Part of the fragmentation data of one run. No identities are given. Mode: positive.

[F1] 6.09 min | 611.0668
Product m/z & abundance \\
102.059 & 22 \\
124.069 & 18 \\
133.074 & 47 \\
134.077 & 5 \\
146.080 & 13 \\
155.085 & 11 \\
168.091 & 3 \\
177.096 & 22 \\
180.086 & 100 \\
181.088 & 9 \\
221.119 & 4 \\
303.142 & 5 \\
305.159 & 5 \\

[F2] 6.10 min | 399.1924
Product m/z & abundance \\
107.040 & 24 \\
108.072 & 17 \\
150.078 & 18 \\
166.072 & 3 \\
168.087 & 100 \\
169.090 & 9 \\
233.144 & 3 \\
274.119 & 14 \\
275.150 & 9 \\
293.159 & 9 \\

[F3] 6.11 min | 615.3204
Product m/z & abundance \\
102.059 & 8 \\
124.070 & 10 \\
133.074 & 19 \\
144.064 & 3 \\
146.080 & 5 \\
177.096 & 10 \\
180.086 & 100 \\
181.089 & 14 \\
305.159 & 7 \\

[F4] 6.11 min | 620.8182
Product m/z & abundance \\
102.059 & 51 \\
117.081 & 6 \\
124.070 & 42 \\
131.058 & 7 \\
133.074 & 100 \\
134.078 & 6 \\
144.063 & 8 \\
146.081 & 27 \\
155.085 & 19 \\
166.074 & 6 \\
168.091 & 10 \\
175.082 & 6 \\
177.096 & 57 \\
221.118 & 10 \\

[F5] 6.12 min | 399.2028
Product m/z & abundance \\
107.043 & 34 \\
108.046 & 3 \\
108.074 & 29 \\
126.083 & 3 \\
150.082 & 21 \\
166.076 & 4 \\
168.091 & 100 \\
169.094 & 11 \\
214.108 & 4 \\
233.149 & 5 \\
274.127 & 14 \\
275.157 & 8 \\
293.167 & 9 \\

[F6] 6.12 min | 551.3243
Product m/z & abundance \\
300.164 & 8 \\
301.173 & 58 \\
302.175 & 12 \\
426.249 & 100 \\
427.251 & 25 \\
428.254 & 4 \\
551.326 & 56 \\

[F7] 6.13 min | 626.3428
Product m/z & abundance \\
102.061 & 37 \\
124.073 & 39 \\
133.077 & 100 \\
144.067 & 17 \\
146.084 & 30 \\
155.089 & 15 \\
166.079 & 14 \\
168.096 & 12 \\
175.087 & 9 \\
177.100 & 52 \\
180.092 & 12 \\
221.126 & 12 \\
393.183 & 9 \\
502.221 & 12 \\

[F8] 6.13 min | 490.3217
Product m/z & abundance \\
121.058 & 7 \\
161.121 & 17 \\
165.080 & 8 \\
255.194 & 18 \\
273.203 & 50 \\
274.207 & 12 \\
383.270 & 28 \\
384.273 & 9 \\
412.295 & 34 \\
413.296 & 11 \\
430.305 & 100 \\
431.308 & 36 \\
472.313 & 15 \\
490.321 & 54 \\

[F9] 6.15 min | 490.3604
Product m/z & abundance \\
121.067 & 7 \\
161.135 & 19 \\
165.094 & 6 \\
255.215 & 19 \\
273.226 & 49 \\
274.229 & 11 \\
383.301 & 28 \\
384.304 & 8 \\
412.327 & 31 \\
413.330 & 10 \\
430.339 & 100 \\
431.342 & 28 \\
472.350 & 14 \\
490.361 & 42 \\

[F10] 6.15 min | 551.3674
Product m/z & abundance \\
126.094 & 3 \\
166.089 & 3 \\
299.182 & 5 \\
300.186 & 14 \\
301.195 & 60 \\
302.198 & 12 \\
426.281 & 100 \\
427.284 & 33 \\
428.287 & 5 \\
551.368 & 45 \\

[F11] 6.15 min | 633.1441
Product m/z & abundance \\
102.070 & 48 \\
111.074 & 6 \\
113.060 & 5 \\
124.082 & 35 \\
133.087 & 100 \\
134.092 & 6 \\
146.095 & 24 \\
155.102 & 9 \\
168.107 & 9 \\
177.115 & 41 \\
178.117 & 4 \\
180.103 & 17 \\
199.127 & 6 \\
221.141 & 12 \\

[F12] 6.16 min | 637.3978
Product m/z & abundance \\
102.070 & 50 \\
124.081 & 34 \\
133.088 & 100 \\
144.079 & 23 \\
146.095 & 35 \\
155.100 & 15 \\
166.091 & 18 \\
168.108 & 18 \\
177.115 & 66 \\
180.104 & 68 \\
221.142 & 15 \\
303.174 & 17 \\
343.167 & 11 \\
347.166 & 24 \\

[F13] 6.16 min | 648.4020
Product m/z & abundance \\
102.069 & 48 \\
124.082 & 49 \\
133.088 & 100 \\
134.093 & 8 \\
144.079 & 20 \\
146.096 & 29 \\
155.101 & 19 \\
166.091 & 13 \\
168.109 & 12 \\
175.099 & 6 \\
177.114 & 59 \\
188.106 & 6 \\
190.121 & 6 \\
221.141 & 14 \\

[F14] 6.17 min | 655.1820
Product m/z & abundance \\
102.073 & 51 \\
117.096 & 6 \\
124.087 & 38 \\
131.077 & 6 \\
133.093 & 100 \\
144.084 & 6 \\
146.101 & 33 \\
155.106 & 22 \\
168.115 & 8 \\
175.105 & 6 \\
177.121 & 51 \\
178.125 & 5 \\
199.136 & 6 \\
221.149 & 10 \\

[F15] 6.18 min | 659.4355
Product m/z & abundance \\
102.073 & 40 \\
124.087 & 35 \\
131.077 & 7 \\
133.093 & 100 \\
134.096 & 9 \\
144.085 & 17 \\
146.101 & 27 \\
155.106 & 16 \\
166.098 & 10 \\
168.115 & 12 \\
177.121 & 58 \\
188.112 & 6 \\
199.136 & 8 \\
221.149 & 14 \\

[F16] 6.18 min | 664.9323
Product m/z & abundance \\
102.073 & 44 \\
124.087 & 39 \\
133.093 & 100 \\
134.096 & 6 \\
144.085 & 18 \\
146.101 & 30 \\
155.107 & 21 \\
166.098 & 12 \\
168.115 & 8 \\
175.105 & 6 \\
177.121 & 61 \\
178.124 & 6 \\
188.112 & 7 \\
221.150 & 17 \\

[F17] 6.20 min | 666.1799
Product m/z & abundance \\
102.072 & 48 \\
113.064 & 6 \\
117.096 & 6 \\
124.085 & 38 \\
131.075 & 8 \\
133.091 & 100 \\
134.094 & 6 \\
144.082 & 6 \\
146.099 & 25 \\
155.105 & 21 \\
168.111 & 9 \\
177.119 & 55 \\
199.132 & 6 \\
221.145 & 10 \\

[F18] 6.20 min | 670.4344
Product m/z & abundance \\
102.072 & 47 \\
124.085 & 38 \\
131.074 & 7 \\
133.091 & 100 \\
134.096 & 8 \\
144.082 & 26 \\
146.099 & 27 \\
155.104 & 20 \\
166.096 & 16 \\
168.113 & 12 \\
175.102 & 7 \\
177.118 & 60 \\
188.110 & 8 \\
221.145 & 17 \\

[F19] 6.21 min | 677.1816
Product m/z & abundance \\
102.072 & 44 \\
124.086 & 41 \\
131.075 & 7 \\
133.091 & 100 \\
134.093 & 6 \\
144.082 & 8 \\
146.099 & 25 \\
155.104 & 20 \\
166.096 & 5 \\
168.113 & 10 \\
175.102 & 7 \\
177.119 & 49 \\
199.132 & 7 \\
221.146 & 11 \\

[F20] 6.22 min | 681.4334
Product m/z & abundance \\
102.072 & 44 \\
124.085 & 41 \\
131.074 & 6 \\
133.091 & 100 \\
134.094 & 7 \\
144.082 & 22 \\
146.100 & 27 \\
155.104 & 17 \\
166.096 & 12 \\
168.112 & 10 \\
175.101 & 6 \\
177.119 & 64 \\
188.109 & 8 \\
221.147 & 19 \\

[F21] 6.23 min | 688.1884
Product m/z & abundance \\
102.071 & 49 \\
111.077 & 6 \\
117.094 & 6 \\
124.085 & 45 \\
131.073 & 7 \\
133.091 & 100 \\
134.093 & 6 \\
144.081 & 7 \\
146.098 & 26 \\
155.104 & 18 \\
168.111 & 7 \\
175.101 & 6 \\
177.117 & 56 \\
221.144 & 11 \\

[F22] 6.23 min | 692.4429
Product m/z & abundance \\
102.071 & 49 \\
117.094 & 7 \\
124.085 & 36 \\
133.090 & 100 \\
134.094 & 6 \\
144.081 & 17 \\
146.098 & 25 \\
155.103 & 17 \\
166.095 & 11 \\
168.111 & 10 \\
175.101 & 6 \\
177.117 & 60 \\
188.109 & 8 \\
221.144 & 16 \\

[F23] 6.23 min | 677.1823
Product m/z & abundance \\
102.071 & 60 \\
111.079 & 6 \\
124.084 & 40 \\
131.073 & 6 \\
133.090 & 100 \\
134.093 & 7 \\
146.098 & 33 \\
155.104 & 27 \\
168.111 & 12 \\
175.102 & 9 \\
177.116 & 65 \\
180.107 & 7 \\
199.132 & 8 \\
221.144 & 9 \\

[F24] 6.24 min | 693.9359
Product m/z & abundance \\
102.071 & 40 \\
124.084 & 36 \\
131.074 & 8 \\
133.090 & 100 \\
144.081 & 19 \\
146.098 & 29 \\
155.104 & 23 \\
166.095 & 14 \\
168.111 & 8 \\
175.100 & 7 \\
177.118 & 56 \\
178.120 & 7 \\
188.108 & 7 \\
221.145 & 21 \\

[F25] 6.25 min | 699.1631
Product m/z & abundance \\
102.067 & 48 \\
111.072 & 5 \\
117.089 & 9 \\
124.079 & 46 \\
131.068 & 7 \\
133.084 & 100 \\
134.087 & 8 \\
144.075 & 5 \\
146.091 & 28 \\
155.096 & 22 \\
168.104 & 9 \\
175.093 & 7 \\
177.109 & 54 \\
221.135 & 10 \\

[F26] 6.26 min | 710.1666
Product m/z & abundance \\
102.066 & 45 \\
124.079 & 42 \\
131.068 & 7 \\
133.084 & 100 \\
134.087 & 7 \\
144.075 & 8 \\
146.091 & 30 \\
155.096 & 22 \\
166.087 & 8 \\
168.104 & 8 \\
175.094 & 7 \\
177.109 & 54 \\
199.121 & 7 \\
221.134 & 13 \\

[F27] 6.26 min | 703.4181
Product m/z & abundance \\
102.066 & 44 \\
117.089 & 7 \\
124.079 & 30 \\
133.084 & 100 \\
134.088 & 11 \\
144.074 & 16 \\
146.091 & 26 \\
155.095 & 15 \\
166.087 & 13 \\
168.103 & 10 \\
175.092 & 8 \\
177.109 & 63 \\
199.121 & 9 \\
221.134 & 13 \\

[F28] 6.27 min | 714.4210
Product m/z & abundance \\
102.066 & 42 \\
117.090 & 6 \\
124.078 & 37 \\
131.068 & 8 \\
133.084 & 100 \\
144.075 & 16 \\
146.091 & 30 \\
155.096 & 21 \\
166.087 & 12 \\
168.103 & 10 \\
175.093 & 6 \\
177.109 & 59 \\
188.100 & 7 \\
221.135 & 14 \\

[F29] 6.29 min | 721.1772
Product m/z & abundance \\
102.067 & 50 \\
113.058 & 6 \\
117.089 & 7 \\
124.079 & 46 \\
131.068 & 6 \\
133.084 & 100 \\
134.087 & 7 \\
144.073 & 5 \\
146.091 & 28 \\
155.096 & 21 \\
168.103 & 8 \\
175.092 & 6 \\
177.109 & 53 \\
221.134 & 10 \\

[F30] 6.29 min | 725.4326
Product m/z & abundance \\
102.066 & 36 \\
124.079 & 34 \\
131.068 & 6 \\
133.084 & 100 \\
134.087 & 7 \\
144.075 & 16 \\
146.091 & 26 \\
155.095 & 13 \\
166.086 & 13 \\
168.105 & 8 \\
175.093 & 8 \\
177.109 & 57 \\
199.121 & 6 \\
221.135 & 15 \\

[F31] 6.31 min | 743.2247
Product m/z & abundance \\
102.072 & 45 \\
113.063 & 5 \\
117.095 & 6 \\
124.085 & 42 \\
131.075 & 6 \\
133.091 & 100 \\
134.094 & 5 \\
146.098 & 26 \\
155.104 & 16 \\
168.112 & 8 \\
175.102 & 5 \\
177.118 & 46 \\
199.132 & 6 \\
221.145 & 8 \\

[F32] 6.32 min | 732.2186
Product m/z & abundance \\
102.071 & 41 \\
117.095 & 8 \\
124.085 & 47 \\
131.073 & 6 \\
133.090 & 100 \\
144.083 & 5 \\
146.098 & 30 \\
155.104 & 25 \\
166.093 & 6 \\
168.110 & 13 \\
175.102 & 5 \\
177.118 & 45 \\
199.132 & 9 \\
221.145 & 8 \\

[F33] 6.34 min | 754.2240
Product m/z & abundance \\
102.070 & 43 \\
113.062 & 7 \\
117.093 & 10 \\
124.083 & 42 \\
131.072 & 6 \\
133.089 & 100 \\
134.092 & 6 \\
146.097 & 30 \\
155.102 & 20 \\
168.111 & 8 \\
175.100 & 6 \\
177.116 & 51 \\
199.128 & 6 \\
221.143 & 12 \\

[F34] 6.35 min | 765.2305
Product m/z & abundance \\
102.070 & 49 \\
113.063 & 5 \\
117.094 & 7 \\
124.084 & 46 \\
131.073 & 7 \\
133.089 & 100 \\
134.093 & 7 \\
146.096 & 30 \\
155.102 & 22 \\
168.110 & 10 \\
175.100 & 7 \\
177.116 & 51 \\
199.129 & 7 \\
221.143 & 13 \\

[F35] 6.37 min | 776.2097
Product m/z & abundance \\
102.066 & 52 \\
117.089 & 8 \\
124.079 & 44 \\
131.067 & 7 \\
133.084 & 100 \\
134.088 & 8 \\
146.091 & 33 \\
155.096 & 20 \\
161.114 & 6 \\
168.103 & 14 \\
175.093 & 9 \\
177.109 & 62 \\
199.122 & 9 \\
221.133 & 14 \\

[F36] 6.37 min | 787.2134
Product m/z & abundance \\
102.066 & 42 \\
111.071 & 6 \\
117.089 & 8 \\
124.079 & 40 \\
131.068 & 7 \\
133.084 & 100 \\
134.087 & 6 \\
146.091 & 32 \\
155.097 & 20 \\
168.104 & 10 \\
175.093 & 8 \\
177.109 & 54 \\
199.122 & 7 \\
221.135 & 11 \\

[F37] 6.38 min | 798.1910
Product m/z & abundance \\
102.063 & 38 \\
113.054 & 4 \\
117.085 & 7 \\
124.074 & 44 \\
131.063 & 7 \\
133.079 & 100 \\
134.081 & 7 \\
146.086 & 28 \\
155.090 & 21 \\
168.098 & 11 \\
175.086 & 7 \\
177.103 & 52 \\
199.114 & 9 \\
221.126 & 11 \\

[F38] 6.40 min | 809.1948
Product m/z & abundance \\
102.063 & 44 \\
113.054 & 6 \\
117.085 & 8 \\
124.074 & 40 \\
131.063 & 8 \\
133.079 & 100 \\
134.082 & 8 \\
146.086 & 29 \\
155.091 & 20 \\
168.098 & 10 \\
175.087 & 9 \\
177.103 & 52 \\
199.114 & 10 \\
221.126 & 14 \\

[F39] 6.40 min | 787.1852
Product m/z & abundance \\
102.062 & 32 \\
117.084 & 10 \\
124.074 & 42 \\
131.064 & 11 \\
133.079 & 100 \\
134.081 & 8 \\
146.085 & 28 \\
155.090 & 23 \\
168.097 & 13 \\
175.087 & 9 \\
177.102 & 60 \\
178.106 & 6 \\
199.114 & 10 \\
221.127 & 19 \\

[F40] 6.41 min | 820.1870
Product m/z & abundance \\
102.061 & 44 \\
113.052 & 5 \\
117.083 & 7 \\
124.072 & 45 \\
131.060 & 7 \\
133.076 & 100 \\
134.079 & 7 \\
146.083 & 36 \\
155.088 & 22 \\
168.094 & 10 \\
175.083 & 9 \\
177.099 & 61 \\
199.110 & 8 \\
221.122 & 12 \\

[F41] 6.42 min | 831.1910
Product m/z & abundance \\
102.060 & 42 \\
113.051 & 6 \\
117.082 & 9 \\
124.072 & 37 \\
131.060 & 7 \\
133.077 & 100 \\
134.079 & 6 \\
146.083 & 35 \\
155.087 & 22 \\
168.094 & 11 \\
175.083 & 8 \\
177.099 & 54 \\
199.110 & 7 \\
221.122 & 13 \\

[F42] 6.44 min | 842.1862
Product m/z & abundance \\
102.059 & 41 \\
117.081 & 9 \\
124.070 & 44 \\
131.058 & 8 \\
133.075 & 100 \\
134.077 & 7 \\
146.081 & 32 \\
155.085 & 24 \\
168.091 & 12 \\
175.080 & 10 \\
177.097 & 52 \\
178.099 & 5 \\
199.107 & 9 \\
221.119 & 15 \\

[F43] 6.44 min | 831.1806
Product m/z & abundance \\
102.059 & 43 \\
117.081 & 10 \\
124.070 & 42 \\
133.074 & 100 \\
134.078 & 8 \\
144.064 & 5 \\
146.081 & 37 \\
155.085 & 21 \\
168.092 & 13 \\
175.079 & 10 \\
177.096 & 50 \\
178.099 & 5 \\
199.107 & 10 \\
221.118 & 17 \\

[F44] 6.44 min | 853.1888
Product m/z & abundance \\
102.059 & 42 \\
113.050 & 6 \\
117.081 & 8 \\
124.070 & 42 \\
131.059 & 8 \\
133.074 & 100 \\
134.077 & 7 \\
146.081 & 31 \\
155.085 & 21 \\
168.091 & 13 \\
175.080 & 9 \\
177.097 & 58 \\
199.108 & 8 \\
221.118 & 16 \\

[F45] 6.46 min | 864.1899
Product m/z & abundance \\
102.058 & 36 \\
117.081 & 7 \\
124.069 & 40 \\
131.058 & 6 \\
133.073 & 100 \\
134.077 & 6 \\
146.080 & 31 \\
155.083 & 19 \\
159.086 & 5 \\
168.091 & 12 \\
175.079 & 8 \\
177.095 & 51 \\
199.105 & 8 \\
221.117 & 16 \\

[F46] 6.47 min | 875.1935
Product m/z & abundance \\
102.058 & 38 \\
117.080 & 9 \\
124.069 & 40 \\
131.057 & 7 \\
133.073 & 100 \\
134.075 & 7 \\
146.080 & 31 \\
155.084 & 24 \\
168.091 & 14 \\
175.079 & 8 \\
177.095 & 55 \\
190.101 & 6 \\
199.105 & 8 \\
221.116 & 15 \\

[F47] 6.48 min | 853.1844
Product m/z & abundance \\
102.058 & 35 \\
117.080 & 8 \\
124.069 & 39 \\
131.058 & 8 \\
133.073 & 100 \\
134.076 & 7 \\
146.080 & 36 \\
155.084 & 20 \\
159.086 & 9 \\
168.090 & 11 \\
175.078 & 7 \\
177.095 & 56 \\
199.106 & 7 \\
221.115 & 15 \\

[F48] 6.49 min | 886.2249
Product m/z & abundance \\
102.061 & 44 \\
117.083 & 10 \\
124.072 & 42 \\
131.061 & 8 \\
133.077 & 100 \\
134.080 & 7 \\
146.083 & 32 \\
155.088 & 24 \\
168.095 & 13 \\
175.083 & 10 \\
177.100 & 66 \\
199.112 & 10 \\
221.122 & 18 \\
265.146 & 7 \\

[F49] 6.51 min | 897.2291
Product m/z & abundance \\
102.061 & 40 \\
113.052 & 7 \\
117.083 & 9 \\
124.072 & 41 \\
131.060 & 7 \\
133.077 & 100 \\
134.080 & 8 \\
146.083 & 34 \\
155.088 & 22 \\
168.095 & 13 \\
175.083 & 8 \\
177.100 & 60 \\
199.111 & 9 \\
221.123 & 19 \\

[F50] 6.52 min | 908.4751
Product m/z & abundance \\
102.060 & 38 \\
117.081 & 8 \\
124.070 & 37 \\
131.059 & 8 \\
133.075 & 100 \\
134.079 & 6 \\
146.081 & 26 \\
155.086 & 21 \\
168.093 & 12 \\
175.082 & 8 \\
177.097 & 53 \\
190.104 & 7 \\
199.107 & 9 \\
221.119 & 12 \\

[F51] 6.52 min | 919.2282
Product m/z & abundance \\
102.059 & 37 \\
113.050 & 7 \\
117.082 & 9 \\
124.071 & 36 \\
131.058 & 9 \\
133.075 & 100 \\
134.078 & 7 \\
146.081 & 29 \\
155.086 & 19 \\
168.093 & 14 \\
175.081 & 10 \\
177.097 & 63 \\
199.109 & 11 \\
221.120 & 16 \\

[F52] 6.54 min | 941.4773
Product m/z & abundance \\
102.058 & 28 \\
117.080 & 9 \\
124.069 & 35 \\
131.057 & 9 \\
133.073 & 100 \\
146.080 & 28 \\
155.084 & 18 \\
168.091 & 15 \\
175.079 & 12 \\
177.095 & 64 \\
190.101 & 8 \\
199.107 & 11 \\
221.117 & 20 \\
265.137 & 9 \\

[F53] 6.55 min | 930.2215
Product m/z & abundance \\
102.058 & 31 \\
117.080 & 13 \\
124.069 & 40 \\
131.058 & 8 \\
133.073 & 100 \\
134.076 & 7 \\
144.062 & 8 \\
146.079 & 33 \\
155.084 & 20 \\
168.090 & 14 \\
175.079 & 9 \\
177.095 & 63 \\
199.105 & 10 \\
221.117 & 21 \\

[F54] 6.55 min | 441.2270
Product m/z & abundance \\
133.074 & 11 \\
161.082 & 10 \\
168.088 & 18 \\
173.115 & 9 \\
180.046 & 13 \\
180.085 & 12 \\
208.040 & 100 \\
209.043 & 23 \\
266.040 & 14 \\
268.028 & 11 \\
283.129 & 13 \\
284.039 & 15 \\
312.076 & 38 \\
343.130 & 11 \\

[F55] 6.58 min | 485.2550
Product m/z & abundance \\
102.059 & 63 \\
111.063 & 10 \\
124.070 & 30 \\
131.060 & 12 \\
133.075 & 100 \\
134.080 & 16 \\
144.066 & 10 \\
145.093 & 11 \\
146.082 & 21 \\
150.077 & 10 \\
155.084 & 13 \\
177.097 & 45 \\
178.099 & 10 \\
196.069 & 10 \\

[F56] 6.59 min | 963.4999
Product m/z & abundance \\
102.060 & 35 \\
117.082 & 10 \\
124.070 & 44 \\
131.058 & 14 \\
133.075 & 100 \\
144.064 & 14 \\
146.081 & 30 \\
155.085 & 16 \\
166.076 & 8 \\
168.092 & 10 \\
175.080 & 12 \\
177.097 & 73 \\
199.107 & 13 \\
221.119 & 23 \\

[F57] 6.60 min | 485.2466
Product m/z & abundance \\
102.057 & 61 \\
113.047 & 20 \\
124.067 & 33 \\
131.071 & 25 \\
133.073 & 100 \\
146.077 & 29 \\
150.076 & 34 \\
161.042 & 23 \\
177.093 & 34 \\
180.085 & 20 \\
187.120 & 19 \\
196.067 & 19 \\
201.141 & 20 \\
359.160 & 22 \\

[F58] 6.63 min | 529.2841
Product m/z & abundance \\
102.060 & 62 \\
117.083 & 10 \\
124.071 & 37 \\
131.057 & 12 \\
133.076 & 100 \\
144.067 & 16 \\
146.083 & 30 \\
155.088 & 13 \\
160.032 & 13 \\
168.092 & 10 \\
174.057 & 11 \\
177.098 & 54 \\
221.121 & 13 \\
239.075 & 12 \\

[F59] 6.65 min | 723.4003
Product m/z & abundance \\
102.063 & 47 \\
124.073 & 46 \\
133.079 & 100 \\
144.069 & 52 \\
146.086 & 47 \\
155.090 & 18 \\
166.080 & 46 \\
168.097 & 25 \\
175.081 & 18 \\
177.103 & 94 \\
188.092 & 30 \\
210.103 & 23 \\
221.126 & 34 \\
254.128 & 18 \\

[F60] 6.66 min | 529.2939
Product m/z & abundance \\
102.063 & 47 \\
124.074 & 34 \\
133.079 & 100 \\
134.081 & 8 \\
144.068 & 9 \\
146.086 & 15 \\
152.052 & 8 \\
155.091 & 7 \\
159.094 & 6 \\
168.097 & 9 \\
177.102 & 41 \\
178.107 & 8 \\
196.076 & 6 \\
221.126 & 6 \\

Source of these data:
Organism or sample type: Homo sapiens
Acquired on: maXis
Study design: MS/MS data were collected from human stool samples in a time course study.
Material: stool
Method: maXis instrument, MS/MS
Project: Human Stool Study from Human Stool
Tags: Human, Time Course, Stool
Repository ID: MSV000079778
